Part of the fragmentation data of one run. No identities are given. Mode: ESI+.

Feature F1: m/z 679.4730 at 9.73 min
(81.0288,14)
(173.0822,14)
(186.1245,20)
(215.1437,16)
(267.1797,27)
(273.1926,22)
(447.2930,13)
(496.3366,17)
(496.8192,15)
(676.7860,89)
(677.1216,100)
(677.4599,68)
(677.7824,19)
(679.4733,18)

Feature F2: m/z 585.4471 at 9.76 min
(80.9462,13)
(169.0770,4)
(173.0754,5)
(252.1037,3)
(267.1288,3)
(276.8367,4)
(319.1584,4)
(340.1232,4)
(351.1982,3)
(519.0349,4)
(529.3879,5)
(582.4008,4)
(583.3184,5)
(585.4480,100)

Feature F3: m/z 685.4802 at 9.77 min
(81.0365,72)
(117.0856,75)
(166.1235,62)
(273.1835,60)
(387.2361,66)
(429.3174,55)
(475.2815,49)
(476.2950,68)
(506.4851,51)
(513.9794,51)
(525.3492,100)
(642.9937,62)
(683.0889,51)
(683.4736,55)

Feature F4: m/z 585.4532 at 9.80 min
(81.0318,4)
(166.0930,4)
(190.9139,6)
(220.1810,6)
(248.8596,4)
(259.8867,4)
(261.9958,5)
(263.1247,7)
(343.3436,4)
(393.2835,4)
(422.3017,5)
(557.9979,4)
(581.4028,5)
(585.4459,100)

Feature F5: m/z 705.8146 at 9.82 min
(190.9022,76)
(310.1373,39)
(320.9855,43)
(487.8631,49)
(513.3434,43)
(518.8583,44)
(569.3836,55)
(618.0359,46)
(686.7988,40)
(702.4695,69)
(703.5154,61)
(703.9460,40)
(704.0035,54)
(705.8068,100)

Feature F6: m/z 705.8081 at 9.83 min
(185.1235,16)
(186.1256,17)
(203.0551,16)
(243.1575,14)
(279.1880,25)
(351.2178,14)
(390.2530,13)
(416.2775,15)
(640.9335,16)
(641.4376,15)
(687.5005,14)
(702.4860,26)
(703.4892,41)
(705.8099,100)

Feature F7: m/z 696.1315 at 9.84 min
(190.8982,28)
(214.1396,19)
(247.1555,22)
(247.8350,18)
(316.2054,16)
(421.2299,20)
(496.3175,20)
(610.8895,16)
(692.4532,24)
(692.5090,22)
(693.4072,16)
(693.4597,29)
(694.5015,28)
(696.1270,100)

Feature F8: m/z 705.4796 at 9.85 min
(115.0781,80)
(203.0591,90)
(278.9279,80)
(305.2018,75)
(307.9601,85)
(311.0423,80)
(376.2348,93)
(377.2447,83)
(661.9653,80)
(687.1478,85)
(702.4783,93)
(703.4930,93)
(703.7900,100)
(703.9665,100)

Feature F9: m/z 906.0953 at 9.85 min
(178.8734,13)
(309.2878,12)
(311.2188,10)
(334.9398,10)
(375.9666,10)
(818.0370,11)
(819.5667,11)
(826.5627,18)
(869.1246,16)
(874.0753,13)
(902.6520,12)
(903.0822,15)
(904.5778,23)
(906.1035,100)

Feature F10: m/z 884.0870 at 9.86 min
(217.1048,11)
(227.1996,11)
(804.5258,17)
(805.0472,16)
(880.0770,20)
(880.6027,48)
(880.8431,12)
(880.9276,33)
(881.1126,21)
(881.5506,15)
(881.6183,23)
(881.7002,12)
(882.0889,14)
(884.0869,100)

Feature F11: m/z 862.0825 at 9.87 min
(255.1261,70)
(422.3342,49)
(577.5239,45)
(782.5127,46)
(841.5544,50)
(842.5331,46)
(858.5764,92)
(859.0895,81)
(859.5255,45)
(859.5935,70)
(859.6595,51)
(860.0865,100)
(860.1462,72)
(860.5803,100)

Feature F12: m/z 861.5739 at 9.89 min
(309.2799,29)
(310.2806,11)
(418.2928,11)
(754.2296,12)
(779.0438,12)
(781.0005,16)
(782.5033,16)
(783.5646,13)
(784.4294,18)
(857.5679,16)
(859.0123,14)
(859.0778,21)
(859.5811,16)
(861.5750,100)

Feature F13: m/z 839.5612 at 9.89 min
(99.0810,8)
(409.2490,7)
(487.2361,8)
(520.3970,7)
(668.7178,8)
(691.4827,8)
(731.5020,7)
(804.5383,12)
(805.0508,9)
(822.2100,7)
(836.5533,8)
(837.0205,9)
(837.5727,8)
(839.5623,100)

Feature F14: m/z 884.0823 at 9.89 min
(95.0857,12)
(309.2766,31)
(370.2181,16)
(420.1857,14)
(693.9822,15)
(729.5209,15)
(804.5257,13)
(805.0546,50)
(880.5569,32)
(880.6173,40)
(880.9425,23)
(881.2772,13)
(881.6324,26)
(884.0929,100)

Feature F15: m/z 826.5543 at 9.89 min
(154.0525,11)
(241.1989,17)
(309.2745,18)
(624.7069,12)
(769.5254,12)
(822.2300,37)
(822.5741,56)
(822.8994,81)
(823.2325,22)
(823.5641,17)
(824.5190,13)
(824.5433,17)
(825.0396,13)
(826.5529,100)

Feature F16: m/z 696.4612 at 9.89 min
(107.0867,11)
(235.1589,11)
(277.1848,14)
(427.2362,11)
(437.2741,12)
(438.7856,13)
(553.3616,13)
(651.3093,13)
(681.4565,14)
(692.4342,13)
(692.9562,15)
(693.4705,19)
(694.4865,14)
(696.4695,100)

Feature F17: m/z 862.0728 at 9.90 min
(309.2822,6)
(394.9525,5)
(782.5270,14)
(783.0228,6)
(804.5389,5)
(827.0500,6)
(858.5803,8)
(858.9289,7)
(859.0880,12)
(859.2054,8)
(859.5494,9)
(860.1269,5)
(860.5438,6)
(862.0660,100)

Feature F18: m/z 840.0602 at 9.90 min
(309.2812,14)
(494.0033,13)
(760.4980,13)
(796.7927,14)
(804.5354,17)
(805.0494,14)
(816.9293,15)
(829.5198,12)
(837.0611,22)
(837.1031,17)
(837.5399,27)
(838.0461,22)
(838.5466,14)
(840.0627,100)

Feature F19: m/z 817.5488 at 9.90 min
(217.0819,12)
(233.9492,11)
(286.8578,8)
(309.2653,10)
(729.4971,14)
(768.0084,10)
(813.5555,18)
(814.0300,14)
(814.5486,13)
(814.8652,11)
(815.0801,23)
(815.5793,34)
(815.8421,14)
(817.5466,100)

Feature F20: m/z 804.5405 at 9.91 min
(81.0272,8)
(215.1459,6)
(283.2603,14)
(309.2777,11)
(394.7587,9)
(513.0007,6)
(642.1162,6)
(659.2061,6)
(690.9645,6)
(762.4089,6)
(800.0533,6)
(801.0192,17)
(802.5317,22)
(804.5432,100)

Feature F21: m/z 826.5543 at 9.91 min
(249.0196,10)
(309.2807,14)
(389.7693,10)
(413.9028,11)
(473.9066,10)
(738.8232,13)
(822.2280,61)
(822.5598,48)
(822.9027,100)
(823.0588,14)
(823.2390,58)
(823.5630,22)
(824.5606,19)
(826.5492,55)

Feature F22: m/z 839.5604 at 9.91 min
(253.1531,5)
(309.2820,12)
(310.8928,6)
(582.4158,5)
(674.9602,6)
(728.0123,7)
(760.5239,6)
(761.5227,5)
(835.5572,11)
(837.0663,12)
(837.1683,9)
(837.5694,9)
(837.6540,8)
(839.5588,100)

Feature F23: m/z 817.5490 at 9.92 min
(108.0696,12)
(247.8223,9)
(310.2788,9)
(389.2528,18)
(467.3138,11)
(541.1410,9)
(571.5245,10)
(621.4214,11)
(738.5176,10)
(813.5558,15)
(814.0611,15)
(814.5463,16)
(815.5413,21)
(817.5535,100)

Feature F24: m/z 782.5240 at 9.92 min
(309.2893,8)
(345.1714,10)
(442.9918,6)
(496.3267,8)
(553.8927,6)
(771.7718,8)
(778.8940,7)
(778.9971,16)
(779.5585,16)
(779.8496,7)
(780.0603,6)
(780.5123,24)
(780.5694,8)
(782.5256,100)

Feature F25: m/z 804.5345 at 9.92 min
(83.0873,9)
(149.1375,10)
(175.0351,12)
(293.1826,13)
(310.3018,14)
(460.2777,10)
(492.6582,12)
(525.2907,10)
(663.3112,10)
(716.5030,18)
(737.5065,15)
(749.4979,10)
(802.5343,15)
(804.5372,100)

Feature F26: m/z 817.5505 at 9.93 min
(159.1351,6)
(283.2579,6)
(309.2799,8)
(467.3179,6)
(642.4468,6)
(794.1868,5)
(813.5391,5)
(813.8821,5)
(814.0469,16)
(814.5319,7)
(814.8647,6)
(815.0639,16)
(815.5660,17)
(817.5498,100)

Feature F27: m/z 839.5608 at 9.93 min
(173.0798,14)
(203.0318,8)
(309.2818,18)
(345.1630,6)
(740.4958,6)
(760.5112,13)
(760.9800,12)
(782.5087,10)
(806.5727,6)
(813.5031,7)
(835.5576,10)
(837.0908,19)
(837.5860,17)
(839.5597,100)

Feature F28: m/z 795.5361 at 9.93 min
(80.9460,14)
(137.1088,10)
(139.0719,11)
(175.1342,11)
(283.2629,16)
(309.2797,27)
(345.0905,13)
(716.5087,11)
(758.0234,11)
(792.5362,26)
(793.0061,12)
(793.0501,24)
(793.5674,15)
(795.5426,100)

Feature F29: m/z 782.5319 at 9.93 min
(124.0873,7)
(283.2593,10)
(309.2790,20)
(619.0515,8)
(764.1700,7)
(779.0308,7)
(779.5674,10)
(779.8567,7)
(779.9645,7)
(780.0450,9)
(780.5185,23)
(780.6262,9)
(781.0089,13)
(782.5222,100)

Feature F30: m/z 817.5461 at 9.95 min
(309.2821,5)
(310.2796,4)
(438.7950,4)
(508.2578,3)
(608.9786,3)
(738.5027,8)
(813.5431,6)
(814.5455,7)
(815.0790,6)
(815.1783,4)
(815.5658,10)
(815.6286,4)
(816.0446,6)
(817.5493,100)

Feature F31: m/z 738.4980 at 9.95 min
(80.9479,16)
(211.0734,9)
(217.1187,10)
(271.0966,10)
(309.2801,17)
(312.9866,13)
(711.4891,10)
(735.4729,20)
(735.5149,13)
(736.0244,14)
(736.4993,15)
(736.5714,11)
(736.9894,20)
(738.4987,100)

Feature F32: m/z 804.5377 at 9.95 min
(260.9356,8)
(309.2811,13)
(506.6177,9)
(690.8815,8)
(725.4497,8)
(739.0057,8)
(749.9814,9)
(774.5150,9)
(800.8603,9)
(801.0283,9)
(801.6264,12)
(802.5154,23)
(802.5569,10)
(804.5397,100)

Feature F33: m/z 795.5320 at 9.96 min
(283.2655,7)
(309.2764,14)
(310.2824,5)
(760.5155,8)
(772.7956,4)
(791.5234,5)
(792.0311,6)
(792.1784,8)
(792.5310,6)
(792.9843,5)
(793.0466,10)
(793.1250,5)
(793.5606,13)
(795.5315,100)

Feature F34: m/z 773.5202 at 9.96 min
(97.0699,6)
(121.0621,5)
(296.2342,5)
(309.2567,5)
(309.2935,6)
(503.2882,5)
(769.5181,11)
(770.0164,9)
(770.1879,5)
(770.5020,8)
(771.0298,11)
(771.3331,5)
(771.5221,12)
(773.5241,100)

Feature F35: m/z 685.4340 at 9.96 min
(203.1342,8)
(235.0621,8)
(267.8392,7)
(270.9911,7)
(287.1861,7)
(345.2025,7)
(594.0264,9)
(681.7866,11)
(681.9708,11)
(682.1161,10)
(682.7994,7)
(682.9821,7)
(683.7254,7)
(685.4400,100)

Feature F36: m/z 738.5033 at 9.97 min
(217.0987,9)
(232.8054,11)
(283.2655,18)
(394.3372,9)
(445.7821,8)
(571.0036,8)
(705.8798,9)
(724.0411,9)
(734.5170,15)
(735.2606,11)
(735.5363,10)
(736.4894,27)
(736.9631,12)
(738.4973,100)

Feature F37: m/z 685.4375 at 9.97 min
(182.1228,2)
(208.9221,2)
(286.8608,2)
(304.2192,2)
(393.7854,2)
(513.9678,2)
(643.7689,2)
(681.7888,3)
(682.1106,3)
(682.4630,3)
(682.5160,3)
(682.7757,2)
(683.4738,4)
(685.4387,100)

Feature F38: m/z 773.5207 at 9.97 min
(96.0854,3)
(283.2674,5)
(309.2902,11)
(730.9633,3)
(738.5003,3)
(739.0080,5)
(768.0295,3)
(769.1890,3)
(769.5386,9)
(770.0073,5)
(770.5212,5)
(771.0375,7)
(771.5460,6)
(773.5222,100)

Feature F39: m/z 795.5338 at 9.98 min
(157.1205,4)
(193.0157,4)
(231.0379,4)
(283.2690,10)
(309.2823,15)
(708.4681,4)
(716.4865,7)
(716.9828,5)
(735.8295,4)
(791.5147,6)
(792.0161,5)
(793.0538,17)
(793.5516,14)
(795.5367,100)

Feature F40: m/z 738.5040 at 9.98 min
(256.1304,6)
(305.8699,4)
(309.2788,6)
(310.2874,3)
(371.2269,4)
(478.9869,6)
(498.3370,4)
(583.3792,4)
(703.9701,4)
(707.4771,4)
(716.7362,4)
(735.1474,7)
(736.4800,5)
(738.4995,100)

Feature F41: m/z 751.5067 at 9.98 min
(273.1778,4)
(283.2719,4)
(309.2774,5)
(525.3876,4)
(575.3947,5)
(659.4332,4)
(686.4861,4)
(710.7357,4)
(748.0187,8)
(748.5219,3)
(749.4413,4)
(749.5110,6)
(749.5510,5)
(751.5076,100)

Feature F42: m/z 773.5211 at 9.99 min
(283.2615,5)
(309.2811,7)
(322.7225,3)
(515.1918,4)
(634.9719,3)
(715.8180,4)
(738.5016,6)
(738.9919,4)
(769.5199,9)
(770.0190,4)
(770.4987,4)
(771.0298,10)
(771.5282,5)
(773.5200,100)

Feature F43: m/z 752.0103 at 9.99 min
(87.0574,4)
(283.2356,4)
(309.2763,14)
(461.2975,4)
(492.8994,4)
(634.9327,4)
(685.4346,5)
(706.4730,4)
(716.9847,6)
(737.0879,4)
(749.0121,6)
(749.5123,12)
(749.5607,4)
(752.0063,100)

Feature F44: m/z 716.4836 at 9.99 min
(272.9575,7)
(438.2756,6)
(468.3108,6)
(512.0054,7)
(546.1234,6)
(636.5570,6)
(668.1289,9)
(668.7075,6)
(712.4880,6)
(713.4691,8)
(714.0133,6)
(714.3560,7)
(714.9586,7)
(716.4890,100)

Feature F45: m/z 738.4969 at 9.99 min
(121.1038,7)
(288.0869,7)
(309.2895,9)
(364.8479,6)
(372.9514,6)
(694.9855,6)
(695.4887,6)
(704.6038,6)
(715.8019,7)
(735.8455,6)
(736.0210,6)
(736.4838,10)
(736.5253,9)
(738.5015,100)

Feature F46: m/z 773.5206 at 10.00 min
(309.2785,18)
(570.0501,3)
(631.4360,3)
(694.5168,3)
(716.1609,3)
(730.0082,3)
(735.4935,4)
(736.9950,4)
(750.3787,3)
(769.5315,5)
(770.0247,3)
(770.5226,5)
(771.5583,12)
(773.5208,100)

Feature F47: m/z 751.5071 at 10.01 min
(87.0542,4)
(265.2605,3)
(283.2580,4)
(309.2802,12)
(710.2141,3)
(725.6456,4)
(740.8063,5)
(748.5218,5)
(749.0177,10)
(749.5260,9)
(749.5947,3)
(749.6619,3)
(749.8384,7)
(751.5049,100)

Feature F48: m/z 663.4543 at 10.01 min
(327.0805,34)
(363.1625,10)
(383.1371,29)
(439.2013,68)
(495.2664,93)
(496.2700,44)
(551.3318,57)
(552.3294,21)
(607.3990,32)
(608.3860,11)
(608.4292,10)
(660.4675,10)
(661.5026,11)
(663.4587,100)

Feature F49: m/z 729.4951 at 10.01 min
(309.2775,3)
(685.4365,100)
(686.4382,59)
(687.4490,17)
(725.8312,3)
(727.4636,2)
(727.5160,2)
(729.4944,23)

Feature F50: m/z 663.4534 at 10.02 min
(327.0750,17)
(383.1454,23)
(439.2028,41)
(440.2062,8)
(495.2697,88)
(496.2736,31)
(497.2783,10)
(551.3239,39)
(552.3329,22)
(607.3921,39)
(608.3925,13)
(608.4369,6)
(660.4620,8)
(663.4572,100)

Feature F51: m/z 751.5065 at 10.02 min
(87.0552,3)
(217.1048,5)
(283.2654,5)
(309.2780,6)
(452.9937,3)
(686.4686,3)
(711.0125,3)
(725.1602,5)
(741.5108,3)
(748.0038,10)
(749.0303,3)
(749.5053,15)
(749.8317,5)
(751.5076,100)

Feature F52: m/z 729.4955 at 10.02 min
(309.2793,2)
(685.4365,100)
(686.4404,61)
(687.4435,13)
(725.8260,4)
(726.1715,2)
(726.4984,3)
(727.5039,2)
(729.4916,18)

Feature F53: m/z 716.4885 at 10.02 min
(115.0746,11)
(121.0275,9)
(268.9366,12)
(309.2766,12)
(439.1852,10)
(451.3010,9)
(495.2737,10)
(551.3673,9)
(640.4302,12)
(654.9516,10)
(681.4581,10)
(713.4780,9)
(714.4826,9)
(716.4853,100)

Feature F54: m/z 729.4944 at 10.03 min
(685.4356,100)
(686.3835,3)
(686.4386,52)
(687.4447,15)
(725.8268,3)
(727.5156,2)
(729.4949,16)

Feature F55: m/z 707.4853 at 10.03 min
(117.0856,15)
(175.1335,8)
(286.8557,7)
(474.6530,7)
(495.2570,8)
(551.3231,7)
(699.4744,7)
(703.9845,8)
(704.5001,15)
(704.9986,9)
(705.1707,9)
(705.4766,23)
(705.8190,13)
(707.4797,100)

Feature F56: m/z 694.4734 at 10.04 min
(117.0905,22)
(157.1221,14)
(175.1361,19)
(206.1422,15)
(215.1374,16)
(233.1740,15)
(244.1650,19)
(254.1898,14)
(283.2572,15)
(302.1930,14)
(409.2752,13)
(438.2858,16)
(472.6519,14)
(694.4741,100)

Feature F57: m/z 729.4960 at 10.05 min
(685.4358,100)
(686.4393,59)
(687.4406,14)
(725.4901,4)
(725.8293,2)
(725.9868,2)
(726.1596,2)
(726.4939,4)
(727.5239,3)
(729.4928,28)

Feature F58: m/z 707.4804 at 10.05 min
(186.1252,8)
(267.8370,6)
(309.2840,10)
(310.2803,7)
(380.2381,6)
(532.3516,6)
(663.4666,7)
(704.4813,5)
(705.3675,6)
(705.4666,12)
(705.5018,12)
(705.7839,10)
(705.9334,6)
(707.4858,100)

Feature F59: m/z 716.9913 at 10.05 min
(214.1356,16)
(227.8050,16)
(272.1870,17)
(283.2773,21)
(309.2825,19)
(437.2782,22)
(607.3949,17)
(631.5565,17)
(663.4671,17)
(685.9796,16)
(714.4522,19)
(714.5098,25)
(715.4791,61)
(716.9855,100)

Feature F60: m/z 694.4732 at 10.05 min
(159.1362,12)
(185.1152,10)
(195.8026,17)
(200.1205,10)
(202.0471,8)
(206.1430,18)
(215.1505,8)
(233.1803,8)
(240.8346,9)
(273.1924,11)
(309.2789,15)
(389.2606,11)
(692.4649,9)
(694.4725,100)

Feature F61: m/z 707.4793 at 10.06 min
(157.0963,4)
(267.1847,4)
(309.2821,4)
(409.2647,3)
(663.4467,3)
(679.4565,3)
(682.9832,2)
(703.9879,9)
(704.4412,3)
(704.4921,5)
(705.0142,7)
(705.4781,10)
(705.8044,4)
(707.4828,100)

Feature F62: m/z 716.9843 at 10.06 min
(286.1787,9)
(291.2293,9)
(309.2835,14)
(342.0470,9)
(402.7698,9)
(467.3077,10)
(495.2661,15)
(551.3260,30)
(607.3895,18)
(681.2861,9)
(714.0070,10)
(714.9915,14)
(715.4818,61)
(716.9912,100)

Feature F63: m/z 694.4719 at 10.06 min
(90.9765,12)
(101.0934,8)
(115.0750,9)
(117.0906,12)
(157.0976,8)
(215.8225,9)
(305.8733,8)
(345.1531,8)
(663.5598,9)
(691.4680,19)
(691.8000,10)
(692.4498,9)
(692.4971,18)
(694.4741,100)

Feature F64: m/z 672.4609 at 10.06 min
(177.1171,5)
(186.1232,5)
(241.9204,5)
(261.1322,5)
(309.2763,22)
(340.1866,5)
(476.0766,6)
(543.0531,7)
(648.4345,6)
(655.4160,6)
(669.4136,5)
(670.4362,6)
(670.4863,6)
(672.4612,100)

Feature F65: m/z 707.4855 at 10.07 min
(175.1338,3)
(247.8271,4)
(257.1613,5)
(267.1776,5)
(310.2857,4)
(379.2647,4)
(532.0311,5)
(663.4506,4)
(704.4932,4)
(704.9896,7)
(705.4665,7)
(705.5347,4)
(705.8038,4)
(707.4811,100)

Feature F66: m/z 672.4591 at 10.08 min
(242.0559,9)
(306.2119,9)
(342.2108,10)
(345.1674,8)
(409.2651,8)
(446.3118,10)
(496.3386,13)
(634.4807,11)
(642.6570,10)
(669.3442,10)
(669.9373,13)
(670.3150,8)
(670.4770,10)
(672.4688,100)

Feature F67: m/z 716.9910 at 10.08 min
(283.2612,10)
(284.2708,7)
(309.2800,17)
(383.2389,8)
(387.2234,10)
(439.2054,15)
(539.3376,7)
(607.4260,7)
(663.4520,8)
(686.4380,8)
(714.4879,9)
(714.8003,7)
(715.4822,66)
(716.9882,100)

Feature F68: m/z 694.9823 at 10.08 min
(87.0340,9)
(157.0961,13)
(175.1365,9)
(235.1696,10)
(267.1774,13)
(293.1673,9)
(309.2894,15)
(408.2538,9)
(486.3007,10)
(493.3303,12)
(663.9924,9)
(692.0074,12)
(693.4446,10)
(694.9746,100)

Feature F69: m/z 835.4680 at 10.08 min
(171.0643,6)
(173.0791,100)
(244.1698,8)
(278.6957,8)
(671.0602,8)
(707.4952,8)
(751.5048,35)
(752.0126,33)
(752.4933,11)
(752.5278,8)
(753.0210,14)
(767.5307,7)
(831.5498,8)
(833.5253,9)

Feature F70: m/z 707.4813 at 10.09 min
(99.0823,3)
(117.0924,3)
(309.2768,5)
(325.2169,3)
(495.2635,3)
(569.8864,3)
(689.7117,3)
(703.5008,4)
(704.4869,3)
(705.0060,3)
(705.3821,4)
(705.5094,8)
(705.8083,4)
(707.4830,100)

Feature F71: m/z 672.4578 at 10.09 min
(117.0936,6)
(213.0651,7)
(233.1761,6)
(260.8587,8)
(272.1728,6)
(309.2778,14)
(415.9290,7)
(423.7617,7)
(438.2928,7)
(562.9563,7)
(584.7048,6)
(643.4662,8)
(670.4755,7)
(672.4649,100)

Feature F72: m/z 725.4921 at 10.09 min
(309.2768,3)
(383.1449,2)
(439.2038,3)
(495.2614,5)
(551.3213,4)
(663.4517,12)
(664.4612,7)
(685.4355,100)
(686.4375,43)
(687.4399,12)
(723.4871,5)
(723.8176,2)
(725.4975,16)

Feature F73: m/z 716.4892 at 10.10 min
(87.0476,6)
(206.1420,5)
(286.8551,5)
(309.2789,6)
(389.2579,5)
(524.8448,7)
(525.8809,4)
(553.3666,5)
(682.0783,5)
(685.4863,5)
(705.9998,5)
(714.1737,5)
(714.5074,11)
(716.4854,100)

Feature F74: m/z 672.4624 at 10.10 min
(117.0892,10)
(247.8273,9)
(251.8210,11)
(309.2685,10)
(364.2587,10)
(484.3008,14)
(496.8225,19)
(531.4139,9)
(565.3608,11)
(628.4607,10)
(668.8584,13)
(670.4209,13)
(670.9481,11)
(672.4621,100)

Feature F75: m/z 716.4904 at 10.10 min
(206.1391,5)
(283.2574,5)
(309.2798,12)
(313.2086,5)
(331.2311,5)
(640.4219,7)
(663.4315,6)
(665.7484,5)
(669.4766,5)
(675.3883,5)
(685.4677,25)
(691.6581,8)
(714.5245,7)
(716.4869,100)

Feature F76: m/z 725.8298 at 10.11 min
(309.2775,3)
(439.2090,3)
(440.2118,2)
(495.2634,6)
(607.3965,5)
(663.4534,9)
(664.4655,3)
(685.4379,100)
(686.4386,45)
(687.4391,15)
(723.5027,3)
(723.7407,3)
(724.0181,3)
(725.8306,16)

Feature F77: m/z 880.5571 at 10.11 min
(215.0907,4)
(217.1049,100)
(218.1092,12)
(774.0291,2)
(795.5192,10)
(796.0404,8)
(797.0211,3)
(797.5322,3)
(798.4655,3)
(799.5501,2)
(801.3344,3)
(840.8232,2)
(878.0988,4)
(878.5914,3)

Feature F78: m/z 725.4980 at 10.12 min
(309.2789,5)
(495.2693,4)
(551.3207,4)
(607.3859,4)
(608.3979,3)
(663.4579,4)
(664.4492,6)
(685.4339,100)
(686.4373,48)
(687.4423,12)
(723.5009,4)
(723.7129,3)
(723.7516,5)
(725.4915,30)

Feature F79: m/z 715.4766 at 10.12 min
(81.0329,32)
(99.0820,37)
(101.0981,27)
(227.8096,31)
(247.1570,26)
(309.2818,27)
(438.2926,40)
(553.3569,29)
(605.4766,25)
(685.9683,43)
(699.4835,24)
(713.4664,26)
(713.6103,31)
(715.4824,100)

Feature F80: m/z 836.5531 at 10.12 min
(173.0783,100)
(174.0797,8)
(202.0507,7)
(380.7358,7)
(467.3206,7)
(747.9122,7)
(751.5115,41)
(752.0034,35)
(752.5115,15)
(753.5492,7)
(794.0999,7)
(812.0646,8)
(833.5247,7)
(834.0557,9)

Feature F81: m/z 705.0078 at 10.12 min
(145.9031,58)
(175.1335,73)
(186.1292,68)
(203.0520,59)
(257.1682,59)
(309.2750,100)
(604.0832,61)
(642.4695,63)
(672.4544,81)
(686.9996,71)
(701.4633,75)
(701.9445,59)
(702.4908,97)
(703.4419,73)

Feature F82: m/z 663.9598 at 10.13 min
(309.2822,22)
(327.0789,13)
(389.2127,10)
(439.2043,13)
(495.2668,25)
(496.2634,11)
(551.3297,39)
(552.3287,11)
(604.5481,10)
(607.4197,11)
(608.4089,12)
(627.8630,9)
(660.9933,16)
(663.9550,100)

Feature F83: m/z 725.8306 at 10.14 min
(309.2779,11)
(383.1537,9)
(487.0168,5)
(663.4598,13)
(685.3668,6)
(685.4365,100)
(686.4462,45)
(687.4304,18)
(694.4755,6)
(706.1484,6)
(723.4955,6)
(723.9901,17)
(724.1613,5)
(725.8242,66)

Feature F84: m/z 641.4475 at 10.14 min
(148.0513,7)
(188.1062,12)
(309.2766,9)
(310.1373,16)
(339.1844,7)
(426.9677,6)
(463.8817,6)
(473.7822,7)
(525.0616,7)
(556.9418,6)
(571.0228,8)
(615.4540,6)
(638.4258,9)
(641.4429,100)

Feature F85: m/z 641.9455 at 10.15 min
(153.0041,9)
(233.1794,9)
(309.2829,12)
(333.2051,10)
(369.1700,9)
(379.2506,9)
(514.3390,11)
(593.3349,9)
(638.6321,10)
(638.9692,11)
(639.2964,24)
(640.1069,9)
(640.3724,10)
(641.9435,100)

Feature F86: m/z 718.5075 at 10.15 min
(278.9374,9)
(322.2031,9)
(496.8438,11)
(685.4666,20)
(685.9590,15)
(704.5900,8)
(715.1434,9)
(715.4858,47)
(715.8137,59)
(716.1498,51)
(716.4882,88)
(716.7908,11)
(716.9918,100)
(718.5005,11)

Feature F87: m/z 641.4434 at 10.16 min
(137.0569,6)
(138.0584,6)
(157.0724,6)
(195.1530,8)
(201.0714,7)
(281.1465,5)
(351.2272,5)
(506.2713,7)
(637.4272,5)
(637.9351,13)
(638.1762,7)
(638.4814,8)
(638.9564,6)
(641.4456,100)

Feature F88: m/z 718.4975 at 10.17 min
(186.1216,15)
(331.7274,10)
(400.2787,7)
(439.2116,8)
(686.9874,10)
(692.9946,8)
(714.8119,9)
(715.0151,7)
(715.4831,36)
(715.8136,39)
(716.1505,27)
(716.4907,100)
(716.5519,10)
(716.9876,43)

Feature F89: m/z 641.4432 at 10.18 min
(123.0429,7)
(127.0398,7)
(137.0583,7)
(301.1179,9)
(343.7222,8)
(367.9692,8)
(510.3910,8)
(585.6415,13)
(598.9885,7)
(631.9518,8)
(638.1826,9)
(639.4149,9)
(639.4608,9)
(641.4423,100)

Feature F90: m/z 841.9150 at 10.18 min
(518.8441,14)
(729.5020,15)
(737.8475,13)
(747.0035,12)
(826.0237,12)
(837.5248,15)
(837.5719,23)
(838.5464,20)
(839.4590,15)
(839.6028,19)
(839.9315,14)
(840.0837,27)
(840.3073,14)
(841.9160,100)

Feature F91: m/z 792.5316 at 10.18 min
(153.0568,31)
(522.3552,24)
(672.9937,26)
(707.4587,47)
(707.9827,81)
(710.2255,28)
(768.1937,24)
(783.5201,26)
(788.5204,39)
(789.2896,33)
(789.5263,100)
(790.0455,55)
(790.8645,28)
(792.5364,91)
